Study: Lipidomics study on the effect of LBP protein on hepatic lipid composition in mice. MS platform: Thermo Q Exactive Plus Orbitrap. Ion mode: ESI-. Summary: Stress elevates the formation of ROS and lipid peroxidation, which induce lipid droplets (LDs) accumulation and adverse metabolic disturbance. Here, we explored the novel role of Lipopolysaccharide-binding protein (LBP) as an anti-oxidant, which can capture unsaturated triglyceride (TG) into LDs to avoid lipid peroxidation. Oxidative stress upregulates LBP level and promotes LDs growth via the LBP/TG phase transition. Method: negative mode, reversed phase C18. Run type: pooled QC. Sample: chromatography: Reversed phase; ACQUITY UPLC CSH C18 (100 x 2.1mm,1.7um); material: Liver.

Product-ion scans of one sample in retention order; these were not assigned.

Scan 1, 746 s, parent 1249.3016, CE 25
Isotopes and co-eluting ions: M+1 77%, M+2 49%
MZ | 75.960 | 91.020 | 93.000 | 149.008 | 150.009 | 165.039 | 166.039 | 167.036 | 223.026 | 224.027 | 225.024 | 239.058 | 297.045
relative abundance | 50 | 732 | 146 | 360 | 42 | 986 | 120 | 36 | 1000 | 202 | 57 | 203 | 80

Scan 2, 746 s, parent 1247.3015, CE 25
MZ | 75.961 | 91.020 | 92.999 | 149.008 | 165.039 | 223.026 | 239.058 | 297.045 | 313.077
relative abundance | 49 | 616 | 108 | 350 | 1000 | 995 | 277 | 92 | 44

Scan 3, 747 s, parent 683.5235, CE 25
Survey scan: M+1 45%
MZ | 118.055 | 255.230 | 281.247 | 305.831 | 453.486 | 505.317 | 637.415 | 637.589
relative abundance | 248 | 453 | 1000 | 287 | 258 | 908 | 441 | 496

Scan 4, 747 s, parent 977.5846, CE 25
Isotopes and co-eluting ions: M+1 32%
MZ | 78.958 | 102.947 | 146.937 | 190.927 | 196.010 | 223.977 | 267.967 | 426.913 | 448.372 | 450.948 | 561.840 | 587.324 | 632.319 | 871.558
relative abundance | 141 | 271 | 1000 | 574 | 103 | 92 | 491 | 96 | 98 | 109 | 107 | 215 | 98 | 355

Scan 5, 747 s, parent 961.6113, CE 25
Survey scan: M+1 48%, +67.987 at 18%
MZ | 146.959 | 174.954
relative abundance | 301 | 1000

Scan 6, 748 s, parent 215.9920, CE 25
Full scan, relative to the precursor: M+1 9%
MZ | 144.007 | 215.992
relative abundance | 25 | 1000

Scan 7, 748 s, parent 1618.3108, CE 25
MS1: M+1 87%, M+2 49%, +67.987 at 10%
MZ | 85.736 | 168.041 | 771.634
relative abundance | 33 | 49 | 1000

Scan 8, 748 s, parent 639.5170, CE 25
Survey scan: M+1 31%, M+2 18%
MZ | 97.114 | 310.912 | 507.318 | 532.558
relative abundance | 785 | 948 | 951 | 1000

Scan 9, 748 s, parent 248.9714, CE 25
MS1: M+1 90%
MZ | 112.984 | 114.118 | 168.791 | 248.971
relative abundance | 33 | 8 | 9 | 1000

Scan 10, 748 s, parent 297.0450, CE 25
MZ | 117.965 | 151.075 | 166.819 | 194.120 | 279.161 | 297.045
relative abundance | 88 | 85 | 90 | 100 | 102 | 1000

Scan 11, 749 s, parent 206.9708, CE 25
MZ | 118.991 | 121.028 | 161.044 | 162.981 | 164.894 | 206.971
relative abundance | 140 | 74 | 41 | 1000 | 34 | 435

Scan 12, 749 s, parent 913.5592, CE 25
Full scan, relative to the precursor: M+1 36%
MZ | 110.931 | 126.903 | 168.041 | 281.244 | 363.324 | 471.347 | 508.343 | 771.634 | 825.416
relative abundance | 50 | 956 | 142 | 43 | 43 | 44 | 46 | 1000 | 56

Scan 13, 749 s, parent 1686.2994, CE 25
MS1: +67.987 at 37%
MZ | 112.984 | 168.042 | 301.549 | 771.634 | 772.633
relative abundance | 1000 | 31 | 30 | 498 | 41

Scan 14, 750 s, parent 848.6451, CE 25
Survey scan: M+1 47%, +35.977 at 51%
MZ | 134.023 | 144.885 | 168.041 | 286.308 | 303.231 | 357.281 | 385.308 | 671.909 | 771.632 | 780.589 | 798.650
relative abundance | 159 | 187 | 344 | 176 | 672 | 225 | 194 | 180 | 1000 | 430 | 637

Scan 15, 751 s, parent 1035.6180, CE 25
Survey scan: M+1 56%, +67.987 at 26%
MZ | 91.943 | 92.079 | 110.939 | 112.984 | 116.877 | 180.971 | 248.958 | 750.323 | 771.624
relative abundance | 34 | 38 | 33 | 1000 | 33 | 86 | 136 | 39 | 41

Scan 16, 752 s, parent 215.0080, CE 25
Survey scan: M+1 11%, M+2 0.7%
MZ | 214.958 | 215.008 | 215.056
relative abundance | 8 | 1000 | 7

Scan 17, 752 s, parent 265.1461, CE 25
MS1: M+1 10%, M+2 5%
MZ | 96.958 | 265.146
relative abundance | 58 | 1000

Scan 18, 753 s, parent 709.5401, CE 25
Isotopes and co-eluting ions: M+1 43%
MZ | 95.055 | 110.928 | 120.010 | 281.247 | 467.755
relative abundance | 161 | 194 | 165 | 1000 | 151

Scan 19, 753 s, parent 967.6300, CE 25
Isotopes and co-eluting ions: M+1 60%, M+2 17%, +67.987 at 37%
MZ | 112.984 | 180.971 | 771.635
relative abundance | 1000 | 115 | 156

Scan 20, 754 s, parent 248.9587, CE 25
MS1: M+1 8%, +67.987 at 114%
MZ | 112.984 | 180.911
relative abundance | 1000 | 76

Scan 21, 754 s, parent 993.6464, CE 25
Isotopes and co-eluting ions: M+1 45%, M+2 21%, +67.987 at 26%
MZ | 112.984 | 180.971 | 649.821 | 797.646
relative abundance | 1000 | 72 | 30 | 197

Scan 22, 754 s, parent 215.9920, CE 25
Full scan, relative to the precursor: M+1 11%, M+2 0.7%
MZ | 144.007 | 215.992
relative abundance | 26 | 1000

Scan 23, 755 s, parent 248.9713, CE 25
MZ | 112.984 | 180.911 | 248.971
relative abundance | 719 | 62 | 1000

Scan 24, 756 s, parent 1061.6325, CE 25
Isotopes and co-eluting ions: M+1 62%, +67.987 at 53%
MZ | 112.984 | 117.885 | 180.972 | 248.959 | 408.678 | 436.745
relative abundance | 1000 | 32 | 78 | 80 | 35 | 38

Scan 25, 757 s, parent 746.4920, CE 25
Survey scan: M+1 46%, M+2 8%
MZ | 126.903 | 283.262
relative abundance | 1000 | 493

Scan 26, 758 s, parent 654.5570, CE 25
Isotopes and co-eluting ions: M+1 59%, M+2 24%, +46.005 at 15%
MZ | 79.498 | 85.145 | 89.645 | 94.122 | 206.719 | 578.118
relative abundance | 916 | 942 | 840 | 818 | 1000 | 968

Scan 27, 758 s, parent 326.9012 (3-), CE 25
MZ | 87.650 | 102.947 | 110.310 | 125.528 | 146.899 | 146.937 | 190.926 | 243.682 | 279.237 | 290.280 | 301.556 | 486.220 | 592.105 | 773.390
relative abundance | 45 | 172 | 42 | 52 | 89 | 993 | 1000 | 42 | 49 | 46 | 49 | 44 | 49 | 53

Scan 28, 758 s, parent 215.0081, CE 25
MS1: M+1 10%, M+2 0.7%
MZ | 214.959 | 214.969 | 215.008 | 215.056
relative abundance | 7 | 5 | 1000 | 7

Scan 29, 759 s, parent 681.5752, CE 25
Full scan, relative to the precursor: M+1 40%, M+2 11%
MZ | 98.262 | 126.211 | 232.773 | 301.554 | 468.711
relative abundance | 423 | 431 | 329 | 1000 | 379

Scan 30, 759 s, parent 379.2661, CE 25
MZ | 146.959 | 174.954 | 242.942
relative abundance | 38 | 1000 | 150

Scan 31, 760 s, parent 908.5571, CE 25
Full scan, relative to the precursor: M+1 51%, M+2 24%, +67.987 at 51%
MZ | 112.984 | 283.263 | 309.278 | 309.316 | 480.308 | 772.582 | 840.570
relative abundance | 77 | 318 | 1000 | 57 | 50 | 880 | 117

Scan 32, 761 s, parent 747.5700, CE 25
MZ | 126.903 | 283.262 | 284.266
relative abundance | 1000 | 58 | 44

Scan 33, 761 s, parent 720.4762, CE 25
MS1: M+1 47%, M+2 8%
MZ | 126.903
relative abundance | 1000

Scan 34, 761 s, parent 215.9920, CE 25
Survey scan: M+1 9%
MZ | 144.007 | 215.992
relative abundance | 24 | 1000

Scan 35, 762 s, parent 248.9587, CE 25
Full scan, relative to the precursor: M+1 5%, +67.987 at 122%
MZ | 112.984 | 180.910
relative abundance | 1000 | 94

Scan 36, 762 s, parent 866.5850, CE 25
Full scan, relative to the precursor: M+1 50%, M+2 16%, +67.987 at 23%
MZ | 93.084 | 96.960 | 281.246 | 306.112 | 309.279 | 337.309 | 426.961 | 478.290 | 604.416 | 702.945 | 789.075 | 798.595
relative abundance | 65 | 80 | 782 | 83 | 145 | 1000 | 71 | 80 | 77 | 65 | 77 | 675

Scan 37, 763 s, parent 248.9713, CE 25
MZ | 112.984 | 180.910 | 248.971
relative abundance | 679 | 76 | 1000

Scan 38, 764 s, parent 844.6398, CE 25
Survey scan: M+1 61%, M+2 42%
MZ | 191.860 | 439.186 | 808.665 | 844.639
relative abundance | 116 | 122 | 292 | 1000

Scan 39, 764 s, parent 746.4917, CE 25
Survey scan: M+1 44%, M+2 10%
MZ | 126.903 | 283.261
relative abundance | 1000 | 32

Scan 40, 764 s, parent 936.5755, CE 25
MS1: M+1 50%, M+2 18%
MZ | 126.903
relative abundance | 1000

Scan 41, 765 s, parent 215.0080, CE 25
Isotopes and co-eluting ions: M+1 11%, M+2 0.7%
MZ | 214.959 | 215.008 | 215.126
relative abundance | 9 | 1000 | 6

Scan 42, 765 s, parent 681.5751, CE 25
MZ | 87.007 | 226.693 | 301.542 | 422.750
relative abundance | 928 | 1000 | 760 | 291

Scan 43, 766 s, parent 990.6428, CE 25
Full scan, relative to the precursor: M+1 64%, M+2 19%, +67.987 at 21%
MZ | 110.929 | 112.984 | 146.960 | 174.954 | 180.971
relative abundance | 33 | 1000 | 42 | 63 | 58

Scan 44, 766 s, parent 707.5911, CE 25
MZ | 112.984 | 113.987 | 228.901 | 228.922 | 386.809 | 482.025 | 526.515
relative abundance | 1000 | 73 | 58 | 42 | 33 | 32 | 35

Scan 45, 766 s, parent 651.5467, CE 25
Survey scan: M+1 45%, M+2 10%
MZ | 114.004 | 123.846 | 174.954 | 242.942 | 354.339 | 380.138 | 406.076 | 480.783
relative abundance | 390 | 357 | 700 | 1000 | 423 | 466 | 428 | 456

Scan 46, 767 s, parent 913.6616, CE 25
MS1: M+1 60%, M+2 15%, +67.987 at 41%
MZ | 102.955 | 112.984 | 126.904 | 785.647
relative abundance | 71 | 1000 | 40 | 150

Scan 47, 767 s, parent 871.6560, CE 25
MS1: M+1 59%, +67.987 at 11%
MZ | 112.985 | 186.040 | 556.883 | 634.617 | 811.666
relative abundance | 232 | 189 | 283 | 203 | 1000

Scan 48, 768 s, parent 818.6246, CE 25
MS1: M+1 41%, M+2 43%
MZ | 389.301 | 620.595 | 758.620 | 772.472 | 782.644 | 818.625
relative abundance | 82 | 179 | 74 | 129 | 223 | 1000

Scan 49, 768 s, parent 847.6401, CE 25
MZ | 78.957 | 168.041 | 785.646 | 786.653 | 787.656
relative abundance | 110 | 232 | 53 | 781 | 1000

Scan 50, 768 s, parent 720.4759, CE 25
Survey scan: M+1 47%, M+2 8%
MZ | 126.903
relative abundance | 1000

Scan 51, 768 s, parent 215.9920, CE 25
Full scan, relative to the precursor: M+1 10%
MZ | 144.007 | 215.992
relative abundance | 22 | 1000

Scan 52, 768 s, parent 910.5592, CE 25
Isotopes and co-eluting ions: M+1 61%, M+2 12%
MZ | 126.903
relative abundance | 1000

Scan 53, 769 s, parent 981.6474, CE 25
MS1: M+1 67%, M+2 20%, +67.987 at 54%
MZ | 112.984 | 180.971 | 785.648
relative abundance | 1000 | 88 | 165

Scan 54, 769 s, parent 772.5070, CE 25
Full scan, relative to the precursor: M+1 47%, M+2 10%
MZ | 126.903
relative abundance | 1000

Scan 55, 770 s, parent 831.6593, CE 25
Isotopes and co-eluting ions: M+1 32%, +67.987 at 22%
MZ | 89.023 | 101.023 | 113.023 | 119.033 | 168.041 | 279.231 | 621.594 | 622.605 | 623.603 | 771.635 | 783.655 | 784.656 | 785.656
relative abundance | 98 | 101 | 51 | 70 | 113 | 36 | 96 | 131 | 183 | 1000 | 35 | 75 | 338

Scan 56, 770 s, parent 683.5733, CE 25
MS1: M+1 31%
MZ | 110.927 | 197.201 | 264.743 | 269.123 | 315.709 | 460.150 | 637.597 | 639.150
relative abundance | 480 | 543 | 580 | 592 | 493 | 483 | 1000 | 514

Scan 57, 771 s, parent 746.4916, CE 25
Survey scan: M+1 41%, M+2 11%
MZ | 126.903
relative abundance | 1000

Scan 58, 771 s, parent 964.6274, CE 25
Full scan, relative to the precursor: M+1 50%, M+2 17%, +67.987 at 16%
MZ | 112.984 | 174.954 | 180.971 | 804.623
relative abundance | 1000 | 38 | 109 | 30

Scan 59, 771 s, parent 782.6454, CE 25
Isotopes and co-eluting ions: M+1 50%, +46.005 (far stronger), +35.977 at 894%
MZ | 89.023 | 101.023 | 113.023 | 119.033 | 126.903 | 143.033 | 179.054 | 263.236 | 338.341 | 339.324 | 364.356 | 590.582 | 620.595 | 782.648
relative abundance | 351 | 377 | 207 | 233 | 127 | 58 | 74 | 41 | 44 | 84 | 116 | 45 | 1000 | 521

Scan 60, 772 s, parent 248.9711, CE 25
MZ | 112.984 | 180.911 | 248.971
relative abundance | 627 | 44 | 1000

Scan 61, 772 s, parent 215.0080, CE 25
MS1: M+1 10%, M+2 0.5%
MZ | 214.959 | 215.008 | 215.057
relative abundance | 8 | 1000 | 7

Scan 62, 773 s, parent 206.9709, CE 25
MZ | 118.991 | 121.028 | 162.981 | 164.893 | 206.971
relative abundance | 163 | 52 | 1000 | 75 | 456

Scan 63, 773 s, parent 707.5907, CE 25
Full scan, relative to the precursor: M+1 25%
MZ | 87.007 | 113.979 | 221.196 | 422.973
relative abundance | 1000 | 396 | 498 | 511

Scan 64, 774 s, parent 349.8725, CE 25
MZ | 83.052 | 126.903 | 168.025 | 227.256 | 227.280 | 238.882 | 265.144 | 349.872
relative abundance | 14 | 95 | 13 | 37 | 13 | 13 | 17 | 1000

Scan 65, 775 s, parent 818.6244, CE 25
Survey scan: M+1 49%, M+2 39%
MZ | 298.814 | 345.721 | 401.437 | 506.009 | 620.599 | 754.019 | 758.607 | 782.656 | 818.621
relative abundance | 85 | 85 | 97 | 87 | 202 | 92 | 102 | 194 | 1000

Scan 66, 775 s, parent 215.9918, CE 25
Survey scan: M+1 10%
MZ | 144.007 | 215.992
relative abundance | 24 | 1000

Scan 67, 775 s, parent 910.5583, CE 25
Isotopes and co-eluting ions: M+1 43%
MZ | 126.903
relative abundance | 1000

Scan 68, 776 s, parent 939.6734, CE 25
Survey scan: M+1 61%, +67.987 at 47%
MZ | 81.043 | 110.931 | 112.984 | 170.902 | 225.160 | 277.298 | 315.962 | 695.194 | 795.431 | 811.656
relative abundance | 62 | 70 | 1000 | 60 | 65 | 63 | 60 | 61 | 67 | 103

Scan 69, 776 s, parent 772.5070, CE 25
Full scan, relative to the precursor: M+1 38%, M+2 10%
MZ | 126.903
relative abundance | 1000

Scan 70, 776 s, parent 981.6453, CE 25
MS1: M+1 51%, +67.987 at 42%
MZ | 112.984 | 180.972 | 785.651
relative abundance | 1000 | 90 | 200

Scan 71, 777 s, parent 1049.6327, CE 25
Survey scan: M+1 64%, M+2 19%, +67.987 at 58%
MZ | 112.984 | 180.970 | 248.959
relative abundance | 1000 | 90 | 75

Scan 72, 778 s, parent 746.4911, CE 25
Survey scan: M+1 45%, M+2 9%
MZ | 126.903
relative abundance | 1000

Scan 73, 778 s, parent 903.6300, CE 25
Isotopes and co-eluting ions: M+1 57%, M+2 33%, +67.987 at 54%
MZ | 102.955 | 237.136 | 256.007 | 377.300 | 785.650
relative abundance | 1000 | 39 | 35 | 39 | 315

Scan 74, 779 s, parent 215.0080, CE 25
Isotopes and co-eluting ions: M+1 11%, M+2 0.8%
MZ | 214.959 | 215.008 | 215.127
relative abundance | 9 | 1000 | 5

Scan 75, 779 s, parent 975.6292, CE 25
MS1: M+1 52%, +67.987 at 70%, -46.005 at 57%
MZ | 146.959 | 174.954
relative abundance | 248 | 1000

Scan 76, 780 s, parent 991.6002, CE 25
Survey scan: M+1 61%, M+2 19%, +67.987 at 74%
MZ | 78.957 | 102.947 | 110.933 | 146.937 | 176.084 | 190.927 | 267.966 | 268.969 | 601.343 | 646.345 | 885.569 | 927.739
relative abundance | 114 | 453 | 89 | 1000 | 95 | 529 | 491 | 94 | 213 | 120 | 479 | 99

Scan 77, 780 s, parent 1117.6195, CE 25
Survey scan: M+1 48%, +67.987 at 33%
MZ | 112.984 | 115.909 | 180.971 | 248.959
relative abundance | 1000 | 39 | 123 | 225

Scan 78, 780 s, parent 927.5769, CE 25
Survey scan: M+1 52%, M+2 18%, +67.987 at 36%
MZ | 110.934 | 126.903 | 127.992 | 168.041 | 251.213 | 381.122 | 785.651
relative abundance | 40 | 884 | 44 | 169 | 37 | 41 | 1000

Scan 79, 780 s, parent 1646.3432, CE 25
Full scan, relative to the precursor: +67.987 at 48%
MZ | 87.293 | 168.041 | 785.649 | 786.653
relative abundance | 33 | 57 | 1000 | 48

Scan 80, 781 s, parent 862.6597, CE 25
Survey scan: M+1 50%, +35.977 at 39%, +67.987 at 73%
MZ | 79.274 | 82.821 | 166.486 | 186.551 | 249.542 | 301.549 | 317.064 | 785.653 | 862.669
relative abundance | 211 | 201 | 219 | 258 | 232 | 689 | 261 | 1000 | 441

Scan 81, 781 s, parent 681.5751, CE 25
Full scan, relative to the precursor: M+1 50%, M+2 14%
MZ | 148.924 | 164.186 | 315.091 | 378.707 | 425.660
relative abundance | 1000 | 833 | 875 | 853 | 936

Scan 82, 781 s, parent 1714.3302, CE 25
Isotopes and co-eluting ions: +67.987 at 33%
MZ | 112.984 | 168.042 | 785.650 | 785.813 | 786.655
relative abundance | 1000 | 43 | 534 | 38 | 58

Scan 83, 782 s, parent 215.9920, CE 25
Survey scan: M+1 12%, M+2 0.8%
MZ | 144.007 | 215.992
relative abundance | 24 | 1000

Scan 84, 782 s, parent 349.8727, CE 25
MZ | 126.903 | 349.872
relative abundance | 118 | 1000

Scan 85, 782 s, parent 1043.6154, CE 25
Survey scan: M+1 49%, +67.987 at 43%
MZ | 104.952 | 146.959 | 174.954 | 242.942 | 493.293
relative abundance | 35 | 95 | 1000 | 157 | 36

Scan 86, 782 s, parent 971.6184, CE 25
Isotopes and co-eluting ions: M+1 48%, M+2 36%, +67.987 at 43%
MZ | 102.955 | 112.984 | 132.072 | 151.111 | 168.042 | 170.942 | 204.091 | 283.352 | 296.082 | 323.997 | 335.178 | 391.023 | 785.651
relative abundance | 1000 | 78 | 61 | 61 | 59 | 137 | 71 | 54 | 57 | 52 | 54 | 59 | 344

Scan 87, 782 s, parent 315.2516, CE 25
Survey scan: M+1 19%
MZ | 92.121 | 112.984 | 159.818 | 213.787 | 287.222 | 315.252
relative abundance | 19 | 19 | 18 | 19 | 23 | 1000

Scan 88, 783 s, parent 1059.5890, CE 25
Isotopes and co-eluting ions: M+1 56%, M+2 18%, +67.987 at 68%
MZ | 102.947 | 112.984 | 146.937 | 174.955 | 190.927 | 195.857 | 204.009 | 287.107 | 439.313 | 439.940 | 807.247 | 864.819
relative abundance | 261 | 1000 | 352 | 268 | 721 | 225 | 204 | 224 | 259 | 256 | 274 | 266

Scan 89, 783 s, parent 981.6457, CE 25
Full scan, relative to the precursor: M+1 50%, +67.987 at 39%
MZ | 112.984 | 180.971 | 785.650
relative abundance | 1000 | 85 | 190

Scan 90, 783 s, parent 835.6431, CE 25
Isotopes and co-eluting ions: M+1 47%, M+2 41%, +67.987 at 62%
MZ | 168.041 | 785.649
relative abundance | 98 | 1000

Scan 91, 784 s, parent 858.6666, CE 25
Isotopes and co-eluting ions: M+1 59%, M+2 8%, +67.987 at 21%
MZ | 89.023 | 101.023 | 113.023 | 119.033 | 168.041 | 179.054 | 327.230 | 632.599 | 650.607 | 797.655 | 798.653 | 812.658
relative abundance | 461 | 198 | 92 | 169 | 117 | 167 | 160 | 495 | 160 | 117 | 843 | 1000
